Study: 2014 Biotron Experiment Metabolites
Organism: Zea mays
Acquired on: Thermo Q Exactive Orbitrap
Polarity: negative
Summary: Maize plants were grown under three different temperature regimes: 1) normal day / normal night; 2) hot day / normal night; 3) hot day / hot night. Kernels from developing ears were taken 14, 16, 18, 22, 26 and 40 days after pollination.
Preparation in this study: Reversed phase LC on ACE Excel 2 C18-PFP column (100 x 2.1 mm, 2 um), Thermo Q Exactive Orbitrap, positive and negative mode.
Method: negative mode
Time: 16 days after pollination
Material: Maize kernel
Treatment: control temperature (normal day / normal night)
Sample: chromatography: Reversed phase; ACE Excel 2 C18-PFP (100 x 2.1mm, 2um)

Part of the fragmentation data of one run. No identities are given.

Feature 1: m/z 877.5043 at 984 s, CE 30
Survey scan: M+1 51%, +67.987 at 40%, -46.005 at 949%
(78.9585 : 5)
(96.9690 : 5)
(152.9961 : 6)
(165.0406 : 5)
(223.0026 : 6)
(223.0282 : 8)
(241.0123 : 38)
(255.2333 : 100)
(256.2349 : 4)
(279.2339 : 4)
(391.2271 : 19)
(553.2791 : 14)
(809.5174 : 33)
(810.5216 : 7)

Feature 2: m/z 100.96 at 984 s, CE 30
(59.0132 : 2)
(73.0288 : 5)
(100.9605 : 100)

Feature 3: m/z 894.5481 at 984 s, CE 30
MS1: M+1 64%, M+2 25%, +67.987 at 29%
(112.9857 : 100)
(279.2334 : 6)

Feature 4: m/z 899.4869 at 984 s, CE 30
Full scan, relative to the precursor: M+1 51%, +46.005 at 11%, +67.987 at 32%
(78.9582 : 9)
(112.9855 : 100)
(152.9960 : 22)
(223.0009 : 6)
(241.0115 : 36)
(255.2339 : 54)
(256.2365 : 4)
(277.2182 : 48)
(279.2320 : 6)
(391.2268 : 20)
(553.2749 : 15)
(579.2922 : 5)
(831.4984 : 21)
(832.5082 : 7)

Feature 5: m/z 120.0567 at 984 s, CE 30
(59.0132 : 17)
(61.9877 : 36)
(71.0124 : 17)
(120.0569 : 100)

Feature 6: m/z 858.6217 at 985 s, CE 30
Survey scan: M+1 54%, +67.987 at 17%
(78.9585 : 5)
(112.9858 : 4)
(152.9955 : 2)
(168.0436 : 7)
(241.0121 : 10)
(255.2334 : 4)
(279.2331 : 100)
(280.2363 : 15)
(281.2476 : 5)
(307.2647 : 5)
(311.2958 : 26)
(312.2992 : 3)

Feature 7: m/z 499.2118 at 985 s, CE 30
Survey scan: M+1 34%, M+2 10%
(65.7525 : 81)
(74.0248 : 91)
(76.9977 : 94)
(86.2472 : 80)
(102.5966 : 97)
(104.9089 : 93)
(120.2667 : 100)
(190.3325 : 90)

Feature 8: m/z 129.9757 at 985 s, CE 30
(61.9877 : 100)
(87.0448 : 4)

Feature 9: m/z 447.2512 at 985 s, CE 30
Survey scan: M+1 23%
(167.0110 : 3)
(279.2329 : 100)
(280.2370 : 11)

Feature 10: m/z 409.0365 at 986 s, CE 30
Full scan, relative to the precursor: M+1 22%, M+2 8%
(68.0637 : 5)
(96.9758 : 24)
(98.9716 : 89)
(112.9673 : 5)
(152.9838 : 7)
(169.0268 : 20)
(181.0077 : 6)
(189.0339 : 8)
(233.8016 : 5)
(323.0177 : 100)
(324.0203 : 9)

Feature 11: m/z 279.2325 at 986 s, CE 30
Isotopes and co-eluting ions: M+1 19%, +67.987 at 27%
(73.3442 : 1)
(75.8887 : 1)
(142.9962 : 1)
(279.2320 : 100)

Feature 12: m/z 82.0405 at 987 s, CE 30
(75.5169 : 19)
(82.0405 : 100)

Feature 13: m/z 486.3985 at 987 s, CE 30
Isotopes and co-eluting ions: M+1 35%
(68.9999 : 80)
(361.0982 : 81)
(366.1422 : 84)
(433.0551 : 96)
(440.3949 : 100)

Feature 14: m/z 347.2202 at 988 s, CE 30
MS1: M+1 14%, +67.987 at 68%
(51.8955 : 3)
(67.9710 : 3)
(69.0142 : 4)
(73.0847 : 4)
(141.8306 : 4)
(225.2397 : 4)
(242.1464 : 4)
(279.2330 : 100)
(280.2364 : 6)

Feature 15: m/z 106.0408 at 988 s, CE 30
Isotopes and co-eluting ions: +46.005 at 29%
(60.6043 : 5)
(65.0137 : 45)
(71.4257 : 5)
(93.7906 : 5)
(106.0412 : 100)

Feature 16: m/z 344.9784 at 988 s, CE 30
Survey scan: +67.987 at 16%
(55.0183 : 59)
(72.5960 : 70)
(79.2538 : 51)
(165.7004 : 52)
(185.6128 : 58)
(218.0669 : 59)
(280.9832 : 100)

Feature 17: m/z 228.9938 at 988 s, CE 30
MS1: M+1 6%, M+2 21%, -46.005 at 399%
(68.9948 : 13)
(112.9858 : 100)
(132.9916 : 4)
(154.8790 : 3)
(182.9891 : 43)

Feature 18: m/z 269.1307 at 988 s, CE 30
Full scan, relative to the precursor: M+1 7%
(62.9634 : 100)
(92.1036 : 6)
(135.0802 : 6)
(199.2232 : 6)
(237.2888 : 6)
(269.1319 : 89)

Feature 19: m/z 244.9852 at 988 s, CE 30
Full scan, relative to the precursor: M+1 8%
(57.5944 : 10)
(65.2943 : 10)
(84.3983 : 11)
(90.9629 : 11)
(109.0310 : 10)
(115.6217 : 11)
(169.5305 : 10)
(180.9894 : 100)
(239.5320 : 10)

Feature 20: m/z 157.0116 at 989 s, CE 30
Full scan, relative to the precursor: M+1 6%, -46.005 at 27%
(89.0240 : 100)

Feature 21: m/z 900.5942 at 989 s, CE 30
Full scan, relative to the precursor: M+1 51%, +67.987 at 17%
(78.9591 : 4)
(112.9858 : 100)
(152.9958 : 10)
(241.0122 : 25)
(255.2335 : 26)
(277.2177 : 18)
(279.2321 : 23)
(297.0372 : 4)
(391.2274 : 11)
(553.2780 : 11)
(721.2350 : 4)
(747.8513 : 4)
(832.5067 : 7)
(833.5121 : 13)

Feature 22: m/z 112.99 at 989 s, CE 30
(68.9951 : 100)
(84.9904 : 5)
(112.9860 : 6)

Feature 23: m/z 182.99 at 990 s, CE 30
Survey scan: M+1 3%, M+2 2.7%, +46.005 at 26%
(68.9951 : 29)
(112.9857 : 100)
(113.9892 : 2)

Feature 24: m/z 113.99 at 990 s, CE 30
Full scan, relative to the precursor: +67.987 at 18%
(68.9951 : 100)
(69.9986 : 3)
(84.9903 : 5)

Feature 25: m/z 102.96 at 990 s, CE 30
(58.2278 : 19)
(59.0132 : 100)
(61.4466 : 17)
(61.9879 : 31)
(71.3974 : 20)
(74.3813 : 19)
(74.9614 : 45)
(96.4814 : 18)

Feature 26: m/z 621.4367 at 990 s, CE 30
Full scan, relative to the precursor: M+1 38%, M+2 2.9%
(80.7798 : 90)
(104.4775 : 80)
(139.4810 : 85)
(147.4536 : 89)
(255.5338 : 100)
(521.3325 : 98)

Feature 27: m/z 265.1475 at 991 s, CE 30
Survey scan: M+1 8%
(61.9876 : 5)
(70.9739 : 3)
(71.0130 : 5)
(96.9595 : 23)
(112.9859 : 7)
(117.0197 : 4)
(194.0777 : 4)
(265.1476 : 100)

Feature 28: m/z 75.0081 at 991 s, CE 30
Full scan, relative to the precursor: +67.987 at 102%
(52.5661 : 3)
(66.8467 : 3)
(72.9788 : 4)
(75.0080 : 100)

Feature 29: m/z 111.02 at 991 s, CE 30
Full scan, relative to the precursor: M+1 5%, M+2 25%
(59.0131 : 100)
(65.0009 : 2)
(111.0202 : 8)

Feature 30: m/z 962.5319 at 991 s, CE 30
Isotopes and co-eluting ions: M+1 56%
(75.1094 : 2)
(89.0240 : 5)
(101.0239 : 3)
(112.9857 : 100)
(255.2328 : 24)
(279.2329 : 28)
(280.2347 : 4)
(397.1402 : 3)
(469.8779 : 2)
(492.0667 : 3)
(703.5690 : 3)

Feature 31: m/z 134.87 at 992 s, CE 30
(68.0802 : 56)
(108.0560 : 56)
(115.0208 : 100)

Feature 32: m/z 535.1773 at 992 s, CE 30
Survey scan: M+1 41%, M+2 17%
(96.9758 : 26)
(96.9922 : 8)
(98.9716 : 88)
(424.3034 : 6)
(449.1617 : 12)
(469.1672 : 100)
(470.1682 : 7)
(511.0197 : 6)

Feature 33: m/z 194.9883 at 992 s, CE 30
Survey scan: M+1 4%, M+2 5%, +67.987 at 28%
(66.9624 : 3)
(75.9980 : 3)
(128.0352 : 5)
(130.9928 : 100)
(181.0023 : 29)

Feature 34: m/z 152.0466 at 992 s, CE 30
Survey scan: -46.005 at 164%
(51.7896 : 100)
(52.5777 : 87)
(58.6073 : 74)
(90.0412 : 98)
(96.9056 : 96)
(105.0460 : 90)

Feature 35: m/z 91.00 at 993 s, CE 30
(64.9866 : 100)
(85.2643 : 92)
(85.9683 : 96)

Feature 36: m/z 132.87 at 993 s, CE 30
(68.9950 : 1)
(71.0131 : 1)
(89.9399 : 1)
(92.1051 : 1)
(113.1198 : 1)
(115.0037 : 3)
(117.9788 : 1)
(132.8680 : 100)

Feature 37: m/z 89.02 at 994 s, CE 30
(57.0592 : 23)
(59.0130 : 100)
(67.0873 : 21)
(71.0134 : 27)

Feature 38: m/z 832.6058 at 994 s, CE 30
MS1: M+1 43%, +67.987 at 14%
(78.9585 : 9)
(152.9961 : 14)
(223.0010 : 10)
(241.0126 : 36)
(255.2333 : 45)
(256.2363 : 9)
(277.2172 : 23)
(278.2214 : 8)
(279.2331 : 44)
(280.2362 : 12)
(281.2487 : 100)
(282.2513 : 9)
(283.2639 : 39)
(391.2278 : 9)

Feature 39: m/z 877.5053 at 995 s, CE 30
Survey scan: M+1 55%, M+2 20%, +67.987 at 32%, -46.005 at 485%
(78.9582 : 7)
(112.9859 : 5)
(152.9961 : 9)
(223.0010 : 7)
(241.0124 : 54)
(255.2336 : 100)
(256.2397 : 8)
(281.2493 : 5)
(391.2266 : 12)
(445.9389 : 6)
(553.2738 : 8)
(631.2687 : 7)
(675.4310 : 5)
(809.5203 : 43)

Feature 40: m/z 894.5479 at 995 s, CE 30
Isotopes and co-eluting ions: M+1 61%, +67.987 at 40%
(112.9857 : 100)
(279.2339 : 6)

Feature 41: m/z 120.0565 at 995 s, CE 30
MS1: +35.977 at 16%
(61.9876 : 59)
(71.0133 : 26)
(105.9681 : 13)
(120.0566 : 100)

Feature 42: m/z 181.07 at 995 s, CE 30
(59.0131 : 3)
(68.9952 : 3)
(71.0132 : 4)
(86.9859 : 5)
(89.0239 : 3)
(101.0241 : 4)
(112.9854 : 100)
(113.9893 : 2)
(181.0719 : 9)

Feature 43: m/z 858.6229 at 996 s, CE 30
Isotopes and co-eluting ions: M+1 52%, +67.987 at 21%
(78.9588 : 4)
(152.9958 : 4)
(168.0433 : 8)
(224.0704 : 2)
(241.0131 : 6)
(255.2326 : 2)
(279.2328 : 100)
(280.2365 : 12)
(281.2472 : 4)
(283.2640 : 2)
(307.2651 : 8)
(311.2954 : 30)

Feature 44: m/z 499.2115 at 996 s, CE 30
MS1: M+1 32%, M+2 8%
(78.3603 : 95)
(137.5557 : 77)
(421.2776 : 85)
(446.2492 : 100)

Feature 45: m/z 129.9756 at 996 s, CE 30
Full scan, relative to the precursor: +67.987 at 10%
(61.9877 : 100)
(68.9975 : 4)
(87.0446 : 4)

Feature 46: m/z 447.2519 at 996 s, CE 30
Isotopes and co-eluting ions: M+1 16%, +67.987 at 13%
(58.9325 : 3)
(91.1089 : 3)
(279.2327 : 100)
(280.2346 : 6)
(415.8284 : 3)

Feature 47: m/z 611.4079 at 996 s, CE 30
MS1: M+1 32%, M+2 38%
(138.1302 : 81)
(313.9128 : 84)
(332.0095 : 84)
(453.0019 : 92)
(547.1331 : 100)

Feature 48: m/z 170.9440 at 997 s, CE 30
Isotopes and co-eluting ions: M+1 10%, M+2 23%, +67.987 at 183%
(92.0220 : 7)
(102.9566 : 100)
(103.0034 : 10)
(118.1534 : 7)
(127.0768 : 18)
(128.9621 : 7)

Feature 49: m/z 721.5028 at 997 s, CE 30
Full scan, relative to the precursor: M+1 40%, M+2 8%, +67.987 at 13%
(152.9959 : 7)
(171.0067 : 2)
(255.2334 : 100)
(256.2358 : 11)

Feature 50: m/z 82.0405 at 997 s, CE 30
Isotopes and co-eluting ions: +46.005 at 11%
(82.0404 : 100)

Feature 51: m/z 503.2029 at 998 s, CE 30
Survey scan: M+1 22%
(61.9876 : 100)
(98.3697 : 13)
(396.2041 : 16)
(411.1393 : 16)

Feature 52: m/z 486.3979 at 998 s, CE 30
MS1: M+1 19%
(92.1102 : 100)
(143.9556 : 41)
(176.1857 : 41)
(352.1773 : 49)
(423.3965 : 46)
(440.3958 : 52)

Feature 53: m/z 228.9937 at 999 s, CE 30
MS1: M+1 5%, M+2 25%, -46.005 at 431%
(68.9948 : 9)
(92.9272 : 2)
(112.9857 : 100)
(132.9919 : 3)
(182.9888 : 45)

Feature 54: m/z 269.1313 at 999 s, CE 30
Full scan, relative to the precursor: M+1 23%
(62.9633 : 97)
(92.1118 : 9)
(92.1136 : 4)
(269.1311 : 100)

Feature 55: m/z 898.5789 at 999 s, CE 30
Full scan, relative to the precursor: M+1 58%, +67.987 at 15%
(112.9855 : 100)
(152.9962 : 5)
(241.0131 : 8)
(255.2339 : 9)
(277.2162 : 19)
(279.2340 : 6)
(394.3730 : 5)
(404.0220 : 4)
(438.2383 : 4)
(565.7324 : 5)
(749.8824 : 5)
(769.3802 : 4)
(836.0745 : 4)
(845.2311 : 5)

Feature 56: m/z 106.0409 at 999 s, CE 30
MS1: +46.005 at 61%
(53.9980 : 5)
(65.0137 : 29)
(92.1037 : 14)
(106.0409 : 100)

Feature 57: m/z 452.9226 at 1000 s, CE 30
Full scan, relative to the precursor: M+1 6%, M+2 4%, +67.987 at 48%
(112.9855 : 100)
(180.9730 : 6)

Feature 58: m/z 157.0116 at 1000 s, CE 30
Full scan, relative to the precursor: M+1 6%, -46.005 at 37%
(89.0239 : 100)

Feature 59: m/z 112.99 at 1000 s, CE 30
(68.9951 : 100)
(84.9903 : 5)

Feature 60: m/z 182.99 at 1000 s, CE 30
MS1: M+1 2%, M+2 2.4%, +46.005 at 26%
(68.9951 : 27)
(112.9854 : 100)
(113.9892 : 3)

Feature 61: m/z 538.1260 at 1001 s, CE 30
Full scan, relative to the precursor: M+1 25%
(59.0489 : 16)
(99.9254 : 37)
(100.9676 : 29)
(112.9853 : 18)
(118.9241 : 100)
(471.1653 : 25)

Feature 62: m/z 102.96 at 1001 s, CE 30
(51.0158 : 26)
(59.0130 : 100)
(74.9611 : 50)

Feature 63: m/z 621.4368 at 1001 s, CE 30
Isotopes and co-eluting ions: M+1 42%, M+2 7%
(52.8849 : 83)
(54.6572 : 92)
(112.7182 : 88)
(131.6521 : 94)
(133.4395 : 86)
(174.1232 : 100)
(179.0818 : 88)
(281.3730 : 95)

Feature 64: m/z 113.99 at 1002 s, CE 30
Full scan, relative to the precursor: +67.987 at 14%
(68.9950 : 100)
(69.9984 : 3)
(84.9901 : 4)

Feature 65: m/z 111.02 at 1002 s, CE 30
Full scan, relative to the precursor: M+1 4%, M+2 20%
(59.0131 : 100)
(65.0009 : 2)
(92.1037 : 3)
(111.0199 : 13)

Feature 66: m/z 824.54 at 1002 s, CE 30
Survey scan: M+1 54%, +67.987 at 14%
(168.0419 : 5)
(277.2172 : 100)
(278.2204 : 7)
(279.2329 : 82)
(280.2354 : 7)

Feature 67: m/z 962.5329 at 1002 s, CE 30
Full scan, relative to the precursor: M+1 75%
(101.0243 : 2)
(112.9854 : 100)
(135.8472 : 2)
(244.9926 : 2)
(255.2336 : 12)
(279.2329 : 17)
(280.2343 : 3)
(397.1354 : 4)
(633.3693 : 3)

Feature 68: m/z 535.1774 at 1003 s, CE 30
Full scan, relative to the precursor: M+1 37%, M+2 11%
(70.0929 : 5)
(92.1102 : 13)
(96.9758 : 27)
(96.9922 : 7)
(98.9717 : 96)
(102.9756 : 6)
(295.2966 : 6)
(449.1615 : 21)
(469.1680 : 100)
(470.1673 : 13)
(513.4056 : 6)

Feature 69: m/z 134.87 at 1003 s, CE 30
(89.9554 : 20)
(98.9076 : 21)
(99.9420 : 19)
(115.0203 : 100)

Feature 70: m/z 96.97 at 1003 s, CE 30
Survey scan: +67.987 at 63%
(78.9585 : 100)
(96.9694 : 20)

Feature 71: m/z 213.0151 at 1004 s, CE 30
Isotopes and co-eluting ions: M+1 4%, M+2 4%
(61.0071 : 3)
(168.9888 : 14)
(197.9913 : 100)
(198.9936 : 4)
(213.0148 : 54)

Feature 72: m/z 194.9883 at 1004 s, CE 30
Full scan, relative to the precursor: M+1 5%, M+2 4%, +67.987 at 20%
(61.9026 : 2)
(128.0358 : 4)
(130.9926 : 100)
(131.9962 : 3)
(150.8919 : 2)
(181.0010 : 28)

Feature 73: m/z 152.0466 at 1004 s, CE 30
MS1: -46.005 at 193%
(62.7292 : 56)
(71.3325 : 55)
(79.6217 : 61)
(95.9612 : 87)
(103.1287 : 72)
(127.6836 : 62)
(152.0458 : 100)

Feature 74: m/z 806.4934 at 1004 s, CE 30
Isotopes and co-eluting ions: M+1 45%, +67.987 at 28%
(140.0119 : 2)
(255.2338 : 15)
(256.2355 : 5)
(279.2330 : 100)
(280.2349 : 7)
(281.2472 : 18)
(282.2528 : 12)
(283.2598 : 2)

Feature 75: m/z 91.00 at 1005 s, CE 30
(72.8625 : 100)

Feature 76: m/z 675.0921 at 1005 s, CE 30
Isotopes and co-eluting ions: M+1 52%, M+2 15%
(73.0687 : 7)
(98.9716 : 13)
(100.9672 : 100)
(120.0655 : 8)
(169.0272 : 88)
(181.0079 : 12)
(189.0340 : 46)
(323.0182 : 32)
(324.0125 : 8)
(380.0722 : 8)
(517.2881 : 9)

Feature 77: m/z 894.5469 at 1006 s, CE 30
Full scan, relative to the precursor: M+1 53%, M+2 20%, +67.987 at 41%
(112.9858 : 100)
(279.2333 : 5)

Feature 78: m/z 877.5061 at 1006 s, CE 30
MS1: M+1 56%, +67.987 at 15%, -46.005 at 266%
(96.9691 : 7)
(152.9960 : 10)
(223.0009 : 9)
(241.0130 : 35)
(255.2058 : 9)
(255.2335 : 100)
(256.2368 : 9)
(279.2335 : 14)
(280.2364 : 8)
(391.2271 : 27)
(553.2786 : 23)
(634.2957 : 7)
(809.5175 : 32)
(810.5219 : 10)

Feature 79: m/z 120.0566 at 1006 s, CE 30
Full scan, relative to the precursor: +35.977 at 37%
(61.9874 : 74)
(84.0048 : 12)
(94.0039 : 13)
(101.0051 : 16)
(117.9786 : 11)
(120.0565 : 100)

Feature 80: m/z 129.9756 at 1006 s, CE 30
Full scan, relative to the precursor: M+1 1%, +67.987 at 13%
(61.9877 : 100)
(68.9975 : 4)

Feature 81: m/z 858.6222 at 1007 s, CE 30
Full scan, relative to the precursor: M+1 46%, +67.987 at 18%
(168.0428 : 8)
(241.0129 : 4)
(255.2325 : 5)
(279.2330 : 100)
(280.2368 : 14)
(281.2477 : 4)
(283.2645 : 5)
(307.2647 : 9)
(311.2955 : 34)
(312.2992 : 4)

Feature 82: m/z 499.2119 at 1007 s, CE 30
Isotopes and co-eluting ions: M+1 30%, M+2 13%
(195.8776 : 77)
(294.3281 : 94)
(401.8806 : 88)
(420.1846 : 100)
(494.7022 : 93)

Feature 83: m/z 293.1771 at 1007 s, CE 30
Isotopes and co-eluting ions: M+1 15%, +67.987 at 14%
(89.0237 : 35)
(96.9599 : 25)
(112.9853 : 10)
(193.1603 : 38)
(220.1466 : 11)
(221.1549 : 44)
(236.1068 : 35)
(249.1864 : 21)
(293.1793 : 100)

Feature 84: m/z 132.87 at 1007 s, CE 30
(53.9037 : 1)
(68.9948 : 1)
(71.0130 : 1)
(75.0079 : 1)
(100.9868 : 1)
(115.0036 : 5)
(132.8675 : 100)

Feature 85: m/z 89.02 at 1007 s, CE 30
(50.7425 : 2)
(51.7181 : 2)
(55.3594 : 2)
(59.0130 : 7)
(71.0131 : 4)
(79.1989 : 2)
(84.7426 : 2)
(89.0240 : 100)

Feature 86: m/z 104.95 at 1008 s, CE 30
(55.3267 : 71)
(62.1846 : 60)
(65.0136 : 100)
(70.6005 : 60)
(76.9585 : 81)
(77.5130 : 58)

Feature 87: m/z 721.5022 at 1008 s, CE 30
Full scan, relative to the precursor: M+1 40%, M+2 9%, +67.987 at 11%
(152.9960 : 7)
(171.0066 : 2)
(255.2336 : 100)
(256.2365 : 9)

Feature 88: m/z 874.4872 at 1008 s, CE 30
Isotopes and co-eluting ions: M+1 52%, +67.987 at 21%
(112.9857 : 11)
(279.2328 : 100)
(280.2382 : 9)
(298.0571 : 2)
(361.0141 : 2)
(476.2763 : 2)

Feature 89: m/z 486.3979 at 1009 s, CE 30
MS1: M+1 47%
(53.0593 : 69)
(58.0815 : 71)
(86.9213 : 80)
(112.9853 : 78)
(132.9778 : 82)
(225.1120 : 75)
(437.0257 : 89)
(460.7394 : 100)

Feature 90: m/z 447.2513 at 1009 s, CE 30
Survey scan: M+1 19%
(83.1091 : 3)
(155.0585 : 3)
(167.0128 : 5)
(189.9817 : 3)
(191.8971 : 3)
(204.9416 : 3)
(279.2329 : 100)
(280.2349 : 16)

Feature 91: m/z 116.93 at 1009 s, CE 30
(59.0130 : 6)
(71.0131 : 3)
(73.0290 : 11)
(89.0140 : 3)
(99.9256 : 15)
(116.9284 : 100)
